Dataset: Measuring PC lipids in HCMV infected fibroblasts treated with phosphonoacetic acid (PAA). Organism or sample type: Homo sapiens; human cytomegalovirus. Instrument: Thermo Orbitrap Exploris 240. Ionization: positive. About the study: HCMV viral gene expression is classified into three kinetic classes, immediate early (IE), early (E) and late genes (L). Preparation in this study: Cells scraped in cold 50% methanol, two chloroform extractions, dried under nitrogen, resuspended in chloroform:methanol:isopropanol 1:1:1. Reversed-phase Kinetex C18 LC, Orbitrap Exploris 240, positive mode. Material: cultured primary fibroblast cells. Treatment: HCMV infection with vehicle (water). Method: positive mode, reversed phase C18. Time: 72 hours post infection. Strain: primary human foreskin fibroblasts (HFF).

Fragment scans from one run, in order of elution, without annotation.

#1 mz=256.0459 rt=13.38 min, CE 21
256.0460 | 1000; 194.0092 | 635; 125.1071 | 91; 88.0757 | 67; 174.1060 | 58

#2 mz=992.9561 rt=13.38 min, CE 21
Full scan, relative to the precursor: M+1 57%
992.9595 | 1000; 439.6584 | 146; 580.2363 | 129; 606.8989 | 126; 312.7491 | 125; 363.7562 | 123

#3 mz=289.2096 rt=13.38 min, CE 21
88.1120 | 1000; 140.1803 | 128; 104.3206 | 121; 66.6102 | 104; 61.8221 | 103; 89.7965 | 100; 66.9801 | 100; 82.5720 | 97

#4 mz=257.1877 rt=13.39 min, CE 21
257.1874 | 1000; 195.0123 | 29; 196.0047 | 16; 177.9816 | 10; 88.0759 | 10; 50.9904 | 9; 103.9064 | 9; 196.0483 | 9

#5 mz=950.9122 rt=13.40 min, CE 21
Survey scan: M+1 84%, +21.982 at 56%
950.9097 | 1000; 413.2653 | 198; 318.8997 | 176; 395.7834 | 176; 301.7423 | 157; 188.1493 | 145; 395.2870 | 144

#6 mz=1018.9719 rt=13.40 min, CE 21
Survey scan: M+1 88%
1018.9736 | 1000; 198.7618 | 82; 640.8807 | 80; 146.1140 | 74; 356.8018 | 74; 170.1498 | 69; 378.6603 | 69; 228.7824 | 63

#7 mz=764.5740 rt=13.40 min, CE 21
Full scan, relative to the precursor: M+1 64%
102.1277 | 1000; 764.5737 | 383

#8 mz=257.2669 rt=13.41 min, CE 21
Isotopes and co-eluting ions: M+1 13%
257.2669 | 1000; 195.0133 | 39; 196.0051 | 27; 248.0457 | 8

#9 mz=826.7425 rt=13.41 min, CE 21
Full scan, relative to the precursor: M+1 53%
369.3519 | 1000; 370.3556 | 702; 427.9653 | 287; 709.9020 | 273; 497.8178 | 264; 229.0253 | 239; 257.1321 | 218

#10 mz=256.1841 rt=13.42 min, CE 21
256.1840 | 1000; 194.0093 | 46; 88.0756 | 7; 125.1071 | 7

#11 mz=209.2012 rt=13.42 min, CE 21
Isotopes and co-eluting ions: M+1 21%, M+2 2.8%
209.2010 | 1000; 149.0233 | 45; 167.0339 | 6

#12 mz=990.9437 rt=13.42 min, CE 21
990.9510 | 1000; 474.1640 | 98; 426.0399 | 96; 235.2513 | 94; 933.4893 | 92; 107.0470 | 81

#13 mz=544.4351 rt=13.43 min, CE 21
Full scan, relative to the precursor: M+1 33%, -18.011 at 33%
158.9644 | 1000; 394.0455 | 480; 415.9395 | 458; 133.9270 | 426

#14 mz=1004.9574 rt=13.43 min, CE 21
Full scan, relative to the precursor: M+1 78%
1004.9597 | 1000; 155.0147 | 124; 892.5981 | 105; 124.8404 | 102; 819.3094 | 94; 503.2432 | 93; 194.0143 | 86

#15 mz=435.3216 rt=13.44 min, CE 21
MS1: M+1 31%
435.3247 | 1000; 202.8806 | 311; 56.0042 | 305; 148.8146 | 294; 416.6887 | 250; 217.1966 | 226

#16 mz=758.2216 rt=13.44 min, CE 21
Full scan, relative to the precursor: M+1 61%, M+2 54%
758.2211 | 1000; 299.0618 | 262; 429.0876 | 156; 359.0281 | 155; 281.0510 | 151; 503.1055 | 137; 355.0699 | 119; 415.0359 | 108; 184.0739 | 80; 149.0447 | 76; 221.0845 | 75; 225.0430 | 64; 341.0187 | 63; 239.0957 | 40; 191.0556 | 34; 504.1071 | 31; 221.9206 | 31; 203.1181 | 31; 447.5223 | 30; 600.7131 | 29; 436.7606 | 29; 118.1166 | 28; 190.0197 | 27; 173.2251 | 26

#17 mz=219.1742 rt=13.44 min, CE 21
219.1742 | 1000; 192.0778 | 29; 112.0483 | 21; 91.9006 | 20

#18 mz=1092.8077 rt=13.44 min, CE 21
1092.8114 | 1000; 355.0713 | 608; 221.0842 | 196; 281.0508 | 188; 429.0895 | 159; 299.0620 | 137; 300.0636 | 114; 436.4144 | 103; 356.0706 | 98; 958.2188 | 95; 329.7741 | 95; 430.2477 | 89; 565.1863 | 88

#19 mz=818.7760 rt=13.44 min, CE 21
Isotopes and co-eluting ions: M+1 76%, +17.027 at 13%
818.7784 | 1000; 156.1746 | 478; 156.1378 | 256; 476.2561 | 224; 637.5608 | 215; 267.8356 | 206; 666.4669 | 203; 132.9378 | 182

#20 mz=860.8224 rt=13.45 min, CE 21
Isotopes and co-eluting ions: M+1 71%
102.1277 | 1000; 860.8199 | 78; 147.0073 | 31

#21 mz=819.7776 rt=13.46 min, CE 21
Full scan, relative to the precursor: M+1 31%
819.7819 | 1000; 643.8922 | 201; 156.1747 | 200; 381.0865 | 198; 757.6516 | 196; 629.8776 | 193; 778.0777 | 188

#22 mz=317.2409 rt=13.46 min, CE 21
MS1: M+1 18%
102.1277 | 1000; 168.8056 | 119

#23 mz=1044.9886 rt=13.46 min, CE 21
1044.9884 | 1000; 809.4554 | 58; 635.6950 | 57; 111.0366 | 50; 124.0969 | 49; 518.3835 | 48; 530.3574 | 44

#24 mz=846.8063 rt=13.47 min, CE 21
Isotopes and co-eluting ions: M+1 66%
846.8069 | 1000; 670.9871 | 299; 165.1717 | 297; 101.1293 | 286

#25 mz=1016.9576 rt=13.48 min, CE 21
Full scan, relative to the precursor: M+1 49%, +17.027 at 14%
1016.9647 | 1000; 202.0887 | 132; 800.5275 | 85; 927.6439 | 83; 720.0474 | 78; 221.8206 | 77; 854.6118 | 76; 747.0239 | 76; 774.1169 | 75; 508.8318 | 74; 127.1502 | 69

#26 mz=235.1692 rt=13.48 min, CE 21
235.1691 | 1000; 179.1070 | 11

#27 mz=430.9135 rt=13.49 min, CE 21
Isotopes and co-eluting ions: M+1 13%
158.9640 | 1000; 430.9142 | 184; 64.9774 | 112; 60.0808 | 68; 98.9841 | 37; 254.0463 | 34; 182.8967 | 33; 142.8619 | 33; 102.0919 | 33

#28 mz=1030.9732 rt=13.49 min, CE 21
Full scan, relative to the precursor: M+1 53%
1030.9678 | 1000; 421.1298 | 90; 350.6847 | 88; 774.2591 | 86; 787.9530 | 85; 726.5980 | 83; 1024.2336 | 81; 486.0152 | 73; 221.0854 | 73

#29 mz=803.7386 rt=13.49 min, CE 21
413.2660 | 1000; 414.2692 | 117; 301.1413 | 39

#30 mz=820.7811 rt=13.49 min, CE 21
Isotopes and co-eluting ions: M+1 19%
820.7835 | 1000; 380.3329 | 513; 452.4117 | 483; 178.0083 | 381; 218.8071 | 381; 639.5677 | 372; 440.9394 | 357; 172.2207 | 355; 299.8777 | 355; 470.5506 | 340; 229.8962 | 339

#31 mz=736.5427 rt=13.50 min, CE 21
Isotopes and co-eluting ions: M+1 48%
736.5419 | 1000; 663.4530 | 155; 607.3912 | 111; 551.3264 | 94; 369.7960 | 40; 338.3790 | 30; 445.0527 | 30; 265.7304 | 29; 334.9759 | 28; 638.7639 | 28; 160.8172 | 27; 536.0865 | 27; 80.9659 | 27; 165.9878 | 25

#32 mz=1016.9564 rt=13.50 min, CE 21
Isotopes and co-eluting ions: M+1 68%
216.9990 | 1000; 241.7289 | 977; 221.7405 | 936; 674.1871 | 930; 157.0087 | 912; 229.0090 | 884

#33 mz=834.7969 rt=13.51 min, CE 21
355.0702 | 1000; 172.1697 | 942; 747.4911 | 602; 357.0680 | 531; 478.5218 | 384; 149.0452 | 360; 356.0756 | 342; 301.0592 | 334; 440.3218 | 328; 281.7737 | 328; 260.9816 | 322; 197.9260 | 322; 322.0672 | 318; 118.0258 | 303; 102.9527 | 299

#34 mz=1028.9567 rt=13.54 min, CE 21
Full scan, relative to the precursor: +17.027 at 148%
1028.9561 | 1000; 534.9011 | 46; 332.7396 | 45; 471.6938 | 43; 218.0255 | 43; 372.7667 | 42; 119.9638 | 40

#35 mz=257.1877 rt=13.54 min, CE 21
257.1874 | 1000; 195.0127 | 28; 196.0052 | 22; 88.0757 | 12; 153.0217 | 11; 249.7474 | 10; 64.9407 | 10

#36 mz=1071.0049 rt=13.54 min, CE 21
1071.0023 | 1000; 343.5958 | 72; 139.4062 | 70; 277.0634 | 68; 226.2670 | 64

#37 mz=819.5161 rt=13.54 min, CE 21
156.1751 | 1000; 201.9523 | 560; 164.9566 | 554; 456.4213 | 540; 109.9847 | 489

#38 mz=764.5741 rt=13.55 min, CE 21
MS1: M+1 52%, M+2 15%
102.1276 | 1000; 764.5735 | 371

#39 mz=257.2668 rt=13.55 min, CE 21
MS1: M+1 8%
257.2668 | 1000; 195.0123 | 28; 194.0097 | 13; 196.0049 | 9; 175.8928 | 8; 108.0339 | 8

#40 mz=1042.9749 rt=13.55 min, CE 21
1042.9778 | 1000; 192.9909 | 106; 588.2644 | 95; 250.8468 | 91; 1000.5636 | 90; 435.3789 | 89
